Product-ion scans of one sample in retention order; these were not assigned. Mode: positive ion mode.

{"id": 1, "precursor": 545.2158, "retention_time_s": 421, "peak_list": {"349.179": 100,"347.162": 67,"254.969": 63,"194.041": 56,"230.154": 54,"285.028": 54,"400.690": 54,"483.588": 54,"524.365": 54,"200.859": 53,"184.884": 52,"148.929": 48,"302.153": 48,"283.260": 47,"372.153": 46,"502.525": 46,"261.110": 45,"401.491": 45,"445.226": 45,"461.293": 42,"275.156": 41,"337.770": 40,"497.940": 40,"283.877": 39,"389.176": 39,"407.134": 39,"519.541": 39,"207.118": 38,"439.816": 36,"518.285": 36,"539.254": 36,"539.397": 36,"132.978": 35,"284.844": 35,"379.701": 35,"345.739": 32}}

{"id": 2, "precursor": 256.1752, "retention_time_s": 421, "peak_list": {"157.866": 100,"111.080": 69,"186.181": 64,"116.107": 62,"142.118": 62,"130.121": 61,"214.219": 59,"151.150": 55,"172.165": 55,"102.090": 53,"207.872": 48,"184.107": 45,"252.948": 41}}

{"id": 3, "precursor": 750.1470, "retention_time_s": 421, "peak_list": {"709.371": 100,"710.383": 54,"694.340": 22,"693.341": 21,"711.382": 19,"712.372": 14,"653.311": 14,"252.872": 13,"695.354": 11,"696.357": 10,"135.119": 10,"333.056": 10,"379.899": 9,"237.132": 9,"252.910": 9,"260.924": 9,"487.175": 8,"511.465": 8,"712.456": 8,"524.251": 8,"329.145": 8,"387.200": 8,"230.979": 8,"490.220": 8,"563.768": 7,"148.121": 7,"332.153": 7,"498.833": 7,"508.862": 7,"691.301": 7,"692.563": 7,"711.217": 7,"407.282": 7,"471.899": 7,"549.358": 7,"632.406": 7}}

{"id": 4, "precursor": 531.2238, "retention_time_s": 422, "peak_list": {"104.997": 100,"529.379": 87,"175.952": 74,"219.109": 72,"501.232": 67,"482.385": 62,"200.949": 61,"204.085": 59,"197.027": 57,"461.793": 57,"241.121": 55,"213.168": 54,"496.276": 54,"242.905": 52,"327.810": 52,"452.427": 52,"153.045": 51,"277.127": 51,"362.158": 51,"529.125": 49,"310.910": 46,"529.346": 46,"220.155": 45,"500.430": 45,"260.153": 41,"383.024": 39,"342.232": 35,"330.244": 32,"510.269": 17,"529.418": 13}}

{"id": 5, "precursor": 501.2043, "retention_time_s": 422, "peak_list": {"305.160": 100,"163.007": 80,"487.875": 77,"499.207": 77,"472.346": 76,"267.817": 74,"118.882": 73,"383.855": 73,"433.239": 73,"184.882": 67,"197.092": 67,"415.141": 67,"417.155": 67,"436.738": 65,"499.372": 65,"195.029": 64,"169.044": 61,"109.102": 59,"272.265": 59,"334.108": 58,"342.730": 58,"218.953": 56,"388.780": 56,"461.332": 53,"468.775": 52,"167.072": 50,"364.780": 50,"221.043": 48,"285.984": 48,"345.403": 48,"369.211": 48,"193.083": 47,"357.970": 44,"462.920": 44}}

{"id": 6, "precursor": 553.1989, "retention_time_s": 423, "peak_list": {"313.179": 100,"250.854": 38,"550.623": 38,"158.964": 35,"311.276": 33,"314.194": 33,"214.103": 32,"551.606": 30,"359.142": 29,"108.076": 28,"422.199": 28,"551.638": 26,"249.155": 25,"385.178": 25,"551.120": 23,"123.043": 22,"415.300": 22,"174.122": 19,"184.889": 19,"550.330": 18,"263.193": 17,"332.850": 15,"551.367": 15,"315.179": 14,"399.210": 13,"462.291": 12,"262.035": 9,"439.821": 8,"497.270": 8,"223.101": 6}}

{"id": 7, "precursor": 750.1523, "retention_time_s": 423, "peak_list": {"709.376": 100,"710.382": 57,"711.376": 49,"712.379": 33,"693.344": 19,"694.344": 12,"695.352": 11,"335.065": 9,"655.317": 9,"220.094": 8,"555.192": 8,"269.870": 8,"695.294": 8,"197.984": 8,"487.169": 8,"346.769": 8,"521.213": 8,"677.422": 7,"321.121": 7,"639.277": 7,"501.839": 7,"405.169": 7,"433.127": 7,"185.891": 7,"313.182": 7,"642.336": 7,"679.411": 7,"747.456": 7,"388.188": 6,"493.262": 6,"562.296": 6,"623.266": 6,"709.093": 6,"563.718": 6,"695.601": 6,"709.242": 6}}

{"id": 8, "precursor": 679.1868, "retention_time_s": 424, "peak_list": {"219.172": 100,"623.230": 49,"204.122": 47,"284.874": 47,"323.187": 45,"184.886": 44,"604.849": 44,"677.465": 44,"306.839": 43,"350.280": 42,"549.667": 42,"309.270": 41,"676.504": 40,"613.323": 39,"643.355": 39,"474.653": 37,"353.262": 36,"675.475": 36,"523.322": 35,"635.313": 34,"670.698": 34,"284.814": 33,"379.263": 32,"401.213": 32,"489.348": 32,"153.067": 31,"282.140": 31,"479.365": 31,"634.570": 31,"203.020": 30,"371.152": 30,"434.971": 30,"439.199": 30,"329.232": 30,"546.968": 30,"267.120": 29}}

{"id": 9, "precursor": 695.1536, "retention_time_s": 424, "peak_list": {"311.289": 100,"693.489": 78,"350.664": 61,"99.070": 59,"135.001": 56,"165.089": 56,"311.317": 56,"693.452": 53,"691.456": 51,"692.874": 51,"177.158": 48,"145.947": 47,"365.134": 46,"184.883": 45,"250.145": 45,"393.207": 45,"523.695": 44,"692.442": 42,"437.195": 40,"309.287": 39,"525.364": 39,"295.260": 38,"216.925": 36,"312.291": 36,"313.319": 36,"619.391": 36,"461.264": 35,"675.402": 34,"234.882": 32,"292.119": 32,"339.114": 32,"155.927": 31,"692.462": 31,"583.868": 29,"346.791": 28,"475.206": 28}}

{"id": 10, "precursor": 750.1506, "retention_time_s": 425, "peak_list": {"709.378": 100,"710.382": 48,"711.375": 45,"694.348": 25,"693.335": 25,"712.389": 21,"695.343": 14,"680.407": 11,"654.313": 10,"709.467": 10,"447.156": 9,"333.068": 9,"373.833": 8,"389.184": 8,"121.083": 8,"213.125": 8,"314.186": 8,"629.846": 8,"407.247": 7,"387.210": 7,"135.052": 7,"331.175": 7,"334.016": 7,"473.358": 7,"516.067": 7,"613.140": 7,"556.421": 7,"388.219": 6,"505.181": 6,"576.367": 6,"515.850": 6,"655.345": 6,"713.382": 6,"434.473": 6,"528.018": 6,"531.160": 6}}

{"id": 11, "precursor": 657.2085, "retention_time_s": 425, "peak_list": {"267.122": 100,"323.186": 57,"163.114": 20,"415.169": 19,"268.127": 18,"471.233": 18,"163.135": 13,"324.185": 12,"527.298": 12,"433.175": 11,"145.071": 10,"107.048": 9,"164.119": 9,"153.898": 9,"528.286": 9,"220.180": 9,"379.238": 9,"268.159": 8,"149.060": 8,"325.177": 8,"143.083": 8,"459.312": 8,"147.081": 8,"221.181": 8,"620.347": 8,"267.078": 8,"305.178": 8,"101.057": 7,"162.936": 7,"285.128": 7,"145.169": 7,"197.128": 7,"259.168": 7,"285.816": 7,"106.873": 7,"293.126": 7}}

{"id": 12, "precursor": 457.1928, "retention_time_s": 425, "peak_list": {"130.068": 100,"261.126": 100,"109.096": 88,"395.278": 88,"288.226": 80,"418.835": 80,"362.181": 76,"386.182": 76,"184.890": 74,"452.195": 72,"253.870": 70,"291.721": 68,"163.834": 66,"452.136": 64,"170.026": 62,"371.160": 62,"455.337": 62,"371.121": 60,"413.176": 60,"382.740": 54,"417.187": 52,"215.056": 50,"265.892": 48,"452.783": 48,"198.163": 44}}

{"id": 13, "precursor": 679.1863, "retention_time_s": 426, "peak_list": {"677.460": 100,"161.086": 43,"174.090": 35,"114.982": 33,"388.195": 33,"388.843": 33,"251.138": 32,"341.199": 31,"270.864": 30,"335.123": 30,"495.248": 30,"471.415": 29,"674.094": 29,"251.090": 28,"371.163": 27,"670.111": 27,"215.178": 27,"554.095": 27,"291.163": 25,"371.040": 25,"656.073": 25,"658.430": 25,"675.467": 25,"241.161": 24,"530.784": 24,"226.951": 23,"372.165": 23,"674.647": 23,"155.967": 22,"296.253": 22,"325.264": 21,"353.274": 21,"454.768": 21,"677.519": 21,"295.113": 20,"303.178": 20}}

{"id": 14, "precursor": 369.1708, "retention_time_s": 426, "peak_list": {"310.305": 100,"324.332": 75,"177.063": 71,"367.198": 71,"328.875": 57,"205.187": 55,"241.185": 10}}

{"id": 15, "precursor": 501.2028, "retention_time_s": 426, "peak_list": {"498.273": 100,"153.089": 96,"410.152": 89,"184.886": 87,"200.862": 87,"301.289": 87,"226.952": 85,"129.103": 79,"195.015": 79,"225.067": 79,"221.051": 77,"155.145": 66,"434.195": 66,"463.190": 64,"179.027": 62,"390.166": 60,"372.169": 47,"119.110": 11}}

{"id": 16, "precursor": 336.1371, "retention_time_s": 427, "peak_list": {"224.128": 100,"195.090": 28,"151.096": 18,"150.087": 17,"194.081": 15,"226.138": 13,"109.102": 13,"225.130": 13,"152.106": 12,"182.121": 9,"195.923": 8,"178.122": 8,"114.958": 7,"109.069": 7,"183.096": 7,"241.094": 7,"110.096": 7,"123.083": 7,"108.078": 6,"122.103": 6,"206.112": 6,"134.069": 6,"195.948": 6,"136.077": 6,"136.114": 6,"153.112": 6,"115.040": 5,"130.960": 5,"148.983": 5,"127.038": 5,"292.916": 5,"165.159": 5,"165.085": 5,"220.969": 5}}

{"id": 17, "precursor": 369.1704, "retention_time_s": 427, "peak_list": {"340.409": 100,"367.214": 92,"199.154": 88,"231.972": 75,"302.154": 71,"313.161": 71,"139.953": 65,"137.098": 46,"326.080": 44}}

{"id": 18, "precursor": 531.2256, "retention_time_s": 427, "peak_list": {"105.001": 100,"119.083": 61,"422.220": 29,"177.095": 24,"420.745": 23,"291.212": 22,"419.305": 22,"528.449": 22,"140.144": 21,"515.232": 21,"331.258": 20,"395.188": 20,"386.230": 19,"344.099": 19,"458.251": 19,"375.244": 18,"119.053": 18,"420.279": 18,"115.052": 17,"133.063": 17,"279.169": 17,"224.885": 15,"446.248": 15,"333.145": 14,"135.103": 13,"463.181": 13,"342.277": 13,"233.132": 12,"276.975": 12,"321.321": 12,"402.250": 12,"529.345": 10,"465.832": 9}}

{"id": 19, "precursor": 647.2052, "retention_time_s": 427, "peak_list": {"298.233": 100,"132.985": 95,"553.304": 70,"261.925": 68,"192.009": 67,"531.744": 67,"645.281": 65,"147.118": 62,"221.973": 60,"371.172": 60,"371.218": 60,"462.954": 59,"169.085": 57,"574.324": 56,"603.622": 56,"376.760": 54,"286.143": 52,"431.918": 52,"644.639": 52,"565.113": 51,"383.193": 49,"601.448": 49,"402.749": 44,"523.187": 44,"449.057": 43,"454.527": 43,"548.381": 43,"422.244": 38,"560.349": 38,"191.135": 37,"645.473": 35,"246.092": 33,"604.444": 33,"204.956": 32,"460.218": 30,"602.459": 30}}

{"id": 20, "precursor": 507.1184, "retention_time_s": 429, "peak_list": {"180.071": 100,"161.060": 80,"448.270": 80,"197.081": 73,"505.339": 68,"105.070": 65,"447.271": 64,"253.095": 63,"151.079": 58,"153.087": 54,"133.061": 53,"135.096": 52,"335.126": 52,"419.162": 52,"179.071": 50,"129.987": 47,"405.482": 45,"121.027": 43,"124.069": 43,"371.149": 43,"202.049": 42,"505.435": 42,"396.158": 41,"395.160": 40,"405.426": 39,"504.286": 38,"505.265": 38,"225.113": 37,"226.953": 36,"162.061": 35,"220.771": 34,"504.411": 34,"212.212": 33,"294.191": 33,"386.344": 33,"313.253": 32}}

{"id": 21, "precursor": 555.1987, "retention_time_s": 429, "peak_list": {"553.256": 100,"313.174": 42,"314.182": 17,"553.395": 13,"419.179": 12,"420.176": 12,"184.897": 10,"523.082": 9,"390.738": 8,"235.127": 8,"264.888": 8,"312.178": 7,"322.861": 7,"315.179": 7,"367.267": 7,"552.623": 7,"273.051": 7,"374.951": 7,"551.826": 7,"200.138": 6,"255.109": 6,"248.129": 6,"475.327": 6,"515.147": 6,"552.345": 6,"184.981": 6,"263.203": 6,"282.050": 6,"421.268": 6,"512.323": 6,"252.127": 6,"349.179": 5,"351.243": 5,"304.852": 5,"409.194": 5,"189.006": 5}}

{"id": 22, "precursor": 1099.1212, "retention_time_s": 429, "peak_list": {"569.232": 100,"570.240": 48,"410.806": 33,"571.238": 30,"892.880": 29,"255.310": 29,"806.707": 28,"872.909": 27,"260.870": 26,"117.133": 25,"864.409": 25,"453.183": 25,"931.622": 25,"338.953": 24,"575.852": 24,"205.181": 23,"553.389": 23,"270.980": 23,"371.168": 23,"424.259": 22,"463.692": 22,"566.306": 22,"306.913": 21,"667.688": 21,"350.024": 20,"120.873": 20,"200.860": 20,"533.177": 20,"553.254": 20,"820.976": 20,"437.184": 19,"518.790": 18,"573.414": 18,"707.336": 18,"716.853": 18,"933.196": 18}}

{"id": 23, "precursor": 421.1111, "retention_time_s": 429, "peak_list": {"153.050": 100,"135.040": 36,"184.889": 22,"98.056": 22,"171.060": 21,"105.007": 21,"168.893": 21,"99.040": 20,"216.907": 20,"419.296": 19,"198.132": 16,"178.134": 16,"97.064": 15,"145.023": 15,"309.124": 15,"139.039": 14,"221.051": 14,"295.312": 14,"310.121": 14,"354.139": 12,"348.803": 12,"408.336": 12,"107.050": 10,"149.017": 8}}

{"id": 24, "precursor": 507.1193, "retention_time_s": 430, "peak_list": {"197.078": 100,"505.322": 84,"151.072": 74,"428.191": 65,"504.334": 65,"248.201": 59,"279.089": 58,"133.061": 54,"179.069": 54,"255.834": 54,"300.754": 51,"438.453": 50,"371.172": 49,"332.164": 48,"106.031": 47,"136.081": 47,"286.796": 46,"503.333": 45,"137.924": 43,"198.074": 42,"218.082": 42,"412.178": 42,"447.274": 41,"152.072": 39,"147.906": 38,"381.266": 38,"335.145": 37,"336.155": 36,"365.347": 36,"377.336": 36,"448.289": 36,"236.132": 35,"400.133": 35,"247.158": 34,"463.181": 34,"239.089": 33}}

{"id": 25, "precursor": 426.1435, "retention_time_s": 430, "peak_list": {"182.042": 100,"424.484": 93,"167.142": 85,"193.050": 85,"220.097": 76,"140.960": 69,"311.285": 69,"380.389": 58,"180.065": 40,"342.925": 9}}

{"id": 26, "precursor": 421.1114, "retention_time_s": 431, "peak_list": {"153.054": 100,"309.125": 68,"125.060": 61,"171.067": 43,"361.237": 42,"250.105": 39,"154.060": 20,"98.094": 20,"135.043": 19,"126.061": 16,"107.087": 15,"184.884": 15,"249.110": 15,"107.048": 15,"263.115": 15,"196.093": 14,"227.126": 14,"197.106": 14,"309.071": 13,"108.053": 13,"151.148": 13,"305.168": 13,"257.144": 12,"381.146": 12,"115.076": 12,"148.044": 12,"356.950": 12,"137.053": 11,"365.195": 11,"148.995": 11,"160.032": 7,"307.861": 5}}

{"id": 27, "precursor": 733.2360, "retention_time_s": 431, "peak_list": {"421.262": 100,"621.354": 48,"130.007": 41,"132.087": 41,"235.099": 38,"401.939": 38,"719.840": 37,"449.736": 34,"673.496": 34,"207.104": 34,"183.120": 33,"359.867": 32,"513.710": 32,"533.061": 32,"706.456": 32,"287.180": 31,"688.856": 31,"297.093": 30,"699.480": 30,"184.886": 30,"200.868": 30,"153.048": 29,"226.953": 29,"649.397": 29,"117.061": 27,"349.000": 27,"518.050": 27,"364.898": 26,"434.304": 26,"588.684": 26,"362.227": 26,"402.342": 26,"221.994": 25,"354.139": 24,"562.244": 24,"673.456": 24}}

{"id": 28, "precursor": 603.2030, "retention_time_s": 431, "peak_list": {"543.377": 100,"515.729": 85,"187.006": 78,"477.281": 78,"127.038": 76,"201.161": 70,"158.961": 69,"305.178": 69,"355.245": 69,"261.841": 67,"235.967": 66,"199.134": 64,"288.159": 61,"325.240": 60,"490.318": 60,"563.108": 60,"197.011": 58,"227.835": 58,"257.100": 58,"287.140": 57,"357.134": 57,"464.193": 57,"519.410": 57,"215.135": 55,"206.944": 54,"546.327": 49,"418.677": 45,"173.105": 43,"386.253": 43,"469.348": 42,"390.191": 40,"409.266": 39,"303.980": 37,"544.379": 37,"447.270": 34,"430.310": 33}}

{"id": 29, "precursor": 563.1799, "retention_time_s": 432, "peak_list": {"560.365": 100,"560.397": 96,"561.390": 71,"560.829": 68,"96.101": 63,"504.437": 60,"247.158": 59,"353.843": 59,"239.025": 58,"349.175": 54,"320.146": 51,"476.364": 51,"337.745": 49,"394.456": 49,"238.828": 45,"279.741": 45,"364.359": 43,"371.160": 42,"561.511": 41,"269.037": 38,"310.314": 38,"542.969": 38,"279.176": 37,"560.297": 37,"260.128": 36,"129.984": 34,"389.165": 29,"561.070": 26,"394.895": 7}}

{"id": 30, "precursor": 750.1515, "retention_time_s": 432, "peak_list": {"709.379": 100,"711.377": 51,"710.386": 50,"712.378": 23,"695.347": 20,"693.348": 15,"694.357": 13,"441.285": 10,"653.329": 10,"696.336": 9,"714.381": 8,"637.285": 7,"677.323": 7,"713.376": 7,"654.313": 6,"226.940": 6,"507.194": 6,"521.228": 6,"331.160": 5,"522.253": 5,"281.088": 5,"333.071": 5,"640.844": 4,"273.185": 4,"335.102": 4,"640.899": 4,"301.020": 4,"698.475": 4,"147.119": 4,"182.891": 4,"331.138": 4,"631.506": 4,"700.981": 4,"308.941": 4,"367.015": 4,"401.193": 4}}

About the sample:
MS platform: maXis
Method: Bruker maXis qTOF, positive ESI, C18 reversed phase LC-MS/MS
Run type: standard
Material: natural product library compound MLS001141072
Study: NIH Natural Products Library
Repository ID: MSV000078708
